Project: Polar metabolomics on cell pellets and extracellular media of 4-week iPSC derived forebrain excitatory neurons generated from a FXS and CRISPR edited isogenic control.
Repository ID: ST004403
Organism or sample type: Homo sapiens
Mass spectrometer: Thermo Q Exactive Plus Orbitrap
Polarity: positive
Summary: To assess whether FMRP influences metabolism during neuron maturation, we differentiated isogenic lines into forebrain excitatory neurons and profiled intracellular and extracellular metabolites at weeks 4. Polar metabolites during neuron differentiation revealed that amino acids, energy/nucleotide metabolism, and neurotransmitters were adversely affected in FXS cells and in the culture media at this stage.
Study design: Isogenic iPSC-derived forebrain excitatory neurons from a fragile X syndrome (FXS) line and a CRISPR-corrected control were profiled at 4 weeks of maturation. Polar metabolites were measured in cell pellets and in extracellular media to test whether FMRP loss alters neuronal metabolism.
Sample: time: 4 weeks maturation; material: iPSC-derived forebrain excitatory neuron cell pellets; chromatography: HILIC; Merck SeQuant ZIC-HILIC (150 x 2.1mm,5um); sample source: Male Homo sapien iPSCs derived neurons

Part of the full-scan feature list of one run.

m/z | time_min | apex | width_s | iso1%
74.061 | 13.17 | 8.1e5 | 10 | -
268.212 | 13.17 | 6.7e4 | 49 | -
164.107 | 13.17 | 5.6e4 | 137 | -
127.050 | 13.20 | 7.1e4 | 128 | -
88.073 | 13.20 | 5.5e4 | 86 | -
142.948 | 13.22 | 4.9e5 | 219 | -
133.076 | 13.22 | 5.9e4 | 51 | -
388.181 | 13.22 | 4.9e4 | 74 | -
153.091 | 13.22 | 4.2e4 | 13 | -
184.108 | 13.22 | 4.0e4 | 10 | -
118.087 | 13.25 | 9.7e5 | 9 | -
112.087 | 13.25 | 9.3e5 | 22 | -
453.343 | 13.25 | 9.1e4 | 67 | -
82.014 | 13.25 | 7.6e4 | 214 | -
123.067 | 13.25 | 5.1e4 | 42 | -
153.077 | 13.25 | 5.0e4 | 106 | -
232.170 | 13.25 | 4.5e4 | 22 | -
117.091 | 13.25 | 4.4e4 | 36 | -
201.160 | 13.27 | 5.6e4 | 31 | -
205.004 | 13.27 | 5.3e4 | 30 | -
392.287 | 13.27 | 4.4e4 | 10 | -
212.128 | 13.27 | 4.4e4 | 20 | -
135.117 | 13.27 | 4.0e4 | 15 | -
281.939 | 13.29 | 5.3e4 | 9 | -
212.085 | 13.29 | 5.2e4 | 16 | -
122.060 | 13.29 | 4.1e4 | 22 | -
114.104 | 13.32 | 3.6e4 | 12 | -
112.087 | 13.34 | 9.7e5 | 47 | 7
186.124 | 13.34 | 5.5e4 | 183 | -
118.087 | 13.37 | 1.1e6 | 7 | -
74.061 | 13.37 | 7.7e5 | 20 | -
124.076 | 13.37 | 8.3e4 | 202 | -
358.233 | 13.37 | 5.0e4 | 10 | -
238.180 | 13.37 | 4.9e4 | 57 | -
182.024 | 13.37 | 4.3e4 | 9 | -
167.093 | 13.37 | 4.3e4 | 19 | -
76.040 | 13.37 | 4.3e4 | 70 | -
226.937 | 13.37 | 3.7e4 | 16 | -
203.007 | 13.39 | 2.7e5 | 179 | -
237.196 | 13.39 | 6.4e4 | 90 | -
170.093 | 13.39 | 5.4e4 | 20 | -
234.149 | 13.39 | 5.1e4 | 32 | -
113.060 | 13.39 | 5.0e4 | 32 | -
106.052 | 13.39 | 3.9e4 | 29 | -
203.184 | 13.39 | 3.6e4 | 7 | -
154.123 | 13.42 | 8.6e4 | 266 | -
205.086 | 13.42 | 7.0e4 | 396 | -
280.169 | 13.42 | 5.4e4 | 51 | -
311.269 | 13.42 | 5.2e4 | 26 | -
110.097 | 13.42 | 3.4e4 | 22 | -
196.133 | 13.42 | 3.2e4 | 9 | -
252.163 | 13.44 | 1.0e5 | 19 | -
168.123 | 13.44 | 5.7e4 | 51 | -
285.200 | 13.44 | 5.2e4 | 32 | -
284.889 | 13.46 | 5.9e4 | 95 | -
152.057 | 13.46 | 4.0e4 | 15 | -
129.074 | 13.46 | 3.4e4 | 12 | -
280.984 | 13.49 | 6.7e4 | 52 | -
244.903 | 13.49 | 5.4e4 | 15 | -
187.144 | 13.49 | 5.0e4 | 77 | -
300.984 | 13.49 | 4.2e4 | 48 | -
310.216 | 13.49 | 3.7e4 | 9 | -
198.149 | 13.49 | 3.7e4 | 17 | -
158.922 | 13.51 | 5.8e4 | 70 | -
183.113 | 13.51 | 5.4e4 | 15 | -
330.073 | 13.51 | 5.2e4 | 26 | -
214.217 | 13.51 | 4.7e4 | 7 | -
133.086 | 13.51 | 4.3e4 | 23 | -
200.201 | 13.51 | 3.8e4 | 12 | -
121.076 | 13.51 | 3.4e4 | 23 | -
123.117 | 13.51 | 3.3e4 | 16 | -
145.170 | 13.51 | 3.0e4 | 9 | -
340.884 | 13.54 | 5.7e4 | 42 | -
167.154 | 13.54 | 5.5e4 | 45 | -
143.118 | 13.54 | 4.1e4 | 13 | -
105.070 | 13.54 | 3.8e4 | 16 | -
214.253 | 13.54 | 3.3e4 | 12 | -
180.904 | 13.56 | 9.8e4 | 176 | -
300.892 | 13.56 | 6.4e4 | 128 | -
147.065 | 13.56 | 4.0e4 | 12 | -
221.017 | 13.56 | 3.9e4 | 22 | -
193.122 | 13.56 | 3.3e4 | 25 | -
168.069 | 13.59 | 8.8e4 | 58 | -
150.092 | 13.59 | 6.8e4 | 233 | -
192.138 | 13.59 | 5.8e4 | 169 | -
157.989 | 13.61 | 6.1e4 | 25 | -
150.103 | 13.61 | 4.0e4 | 17 | -
353.207 | 13.61 | 3.7e4 | 17 | -
142.098 | 13.61 | 3.7e4 | 16 | -
141.066 | 13.63 | 1.1e5 | 452 | -
151.035 | 13.63 | 5.1e4 | 157 | -
149.096 | 13.63 | 4.9e4 | 48 | -
182.081 | 13.63 | 4.4e4 | 22 | -
168.113 | 13.63 | 4.2e4 | 22 | -
164.093 | 13.63 | 4.2e4 | 55 | -
96.064 | 13.63 | 3.7e4 | 9 | -
172.146 | 13.63 | 3.5e4 | 13 | -
115.070 | 13.66 | 5.4e4 | 161 | -
200.237 | 13.66 | 4.9e4 | 64 | -
209.190 | 13.66 | 4.6e4 | 22 | -
